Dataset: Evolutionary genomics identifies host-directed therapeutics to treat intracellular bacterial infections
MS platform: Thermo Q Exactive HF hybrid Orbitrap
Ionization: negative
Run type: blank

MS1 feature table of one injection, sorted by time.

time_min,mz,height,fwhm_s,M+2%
4.53,284.9904,7.5e4,7,-
4.54,667.2678,1.4e5,3,-
4.54,825.3420,7.1e4,2,-
4.55,742.3052,1.5e5,3,-
4.56,728.2892,7.3e4,3,-
4.56,745.2801,2.7e5,3,-
4.56,868.2897,1.3e5,3,-
4.56,838.3293,7.6e4,3,-
4.57,312.2906,1.0e5,2,-
4.57,640.5248,8.9e4,22,-
4.57,817.2929,2.2e5,3,-
4.57,330.9999,8.8e4,2,-
4.57,789.5498,7.6e4,1,-
4.59,709.2984,1.9e5,2,-
4.59,760.2957,9.0e4,3,-
4.59,750.3464,2.6e5,3,-
4.60,507.4783,3.1e5,4,-
4.60,652.2734,9.4e4,2,-
4.61,859.6064,1.1e5,3,-
4.61,425.2910,8.8e4,6,-
4.61,439.2837,2.1e5,6,-
4.61,483.3278,1.7e5,5,-
4.61,813.3425,1.5e5,2,-
4.61,286.9118,1.0e5,4,-
4.61,340.3296,7.9e4,2,-
4.61,325.0163,7.9e4,3,-
4.62,367.3580,3.1e5,7,-
4.62,507.3739,3.1e5,7,-
4.62,232.9242,2.9e5,5,-
4.62,648.3717,2.7e5,4,-
4.62,221.1542,2.1e5,6,-
4.62,465.3252,2.0e5,3,-
4.62,312.1720,1.9e5,6,-
4.62,986.5564,1.9e5,4,-
4.62,340.2030,1.1e5,5,-
4.62,821.5450,1.1e5,4,-
4.63,395.2657,2.9e5,5,-
4.63,301.7893,2.4e5,5,-
4.63,633.3438,2.4e5,5,-
4.63,236.1051,2.2e5,4,-
4.63,634.3457,1.8e5,3,-
4.63,445.3538,1.7e5,7,-
4.63,393.2953,1.7e5,6,-
4.63,344.1355,1.4e5,7,-
4.63,493.3585,1.3e5,6,-
4.63,662.5377,1.2e5,9,-
4.63,634.5061,1.1e5,10,-
4.63,626.5088,1.0e5,8,-
4.63,658.3677,9.9e4,7,-
4.63,701.5114,9.5e4,8,-
4.63,327.1802,8.9e4,6,-
4.63,561.3042,2.4e5,4,-
4.63,727.2695,2.2e5,3,-
4.63,365.3423,1.8e5,8,-
4.63,445.2214,1.6e5,5,-
4.63,640.2365,1.6e5,3,-
4.63,650.3714,1.3e5,5,-
4.63,747.4305,1.2e5,6,-
4.63,313.9309,1.1e5,6,-
4.63,708.5279,1.1e5,6,-
4.63,530.3709,1.1e5,4,-
4.63,356.1715,1.1e5,3,-
4.64,1504.0812,2.6e5,3,-
4.64,838.5217,1.8e5,2,-
4.64,353.2002,1.7e5,5,-
4.64,510.3503,1.7e5,6,-
4.64,972.5417,1.6e5,4,-
4.64,292.1918,1.6e5,6,-
4.64,880.5100,1.5e5,4,-
4.64,482.3333,1.5e5,6,-
4.64,587.3286,1.3e5,5,-
4.64,611.4896,1.3e5,6,-
4.64,267.1966,1.0e5,10,-
4.64,529.4626,1.0e5,11,-
4.64,271.2279,1.0e5,19,-
4.64,780.5678,9.9e4,4,-
4.64,523.3304,8.9e4,3,-
4.64,228.2045,8.3e4,5,-
4.65,310.2026,1.6e5,5,-
4.65,907.5276,1.6e5,4,-
4.65,477.3585,1.6e5,2,-
4.65,266.1513,1.5e5,6,-
4.65,517.2999,1.4e5,7,-
4.65,453.3144,1.1e5,2,-
4.65,612.3947,8.2e4,3,-
4.66,463.3434,2.6e5,2,-
4.66,757.3154,2.2e5,2,-
4.66,508.3714,1.1e5,2,-
4.66,276.9917,1.0e5,2,-
4.66,355.1874,1.0e5,7,-
4.66,323.1864,9.6e4,9,-
4.67,636.5217,1.4e5,6,-
4.67,409.2448,9.3e4,5,-
4.68,374.2732,9.2e4,4,-
4.68,400.3066,9.2e4,4,-
4.68,762.5301,1.3e5,7,-
4.68,289.0870,7.3e4,6,-
4.69,441.3224,1.0e5,16,-
4.69,298.2469,7.2e4,5,-
4.70,667.2679,2.2e5,3,-
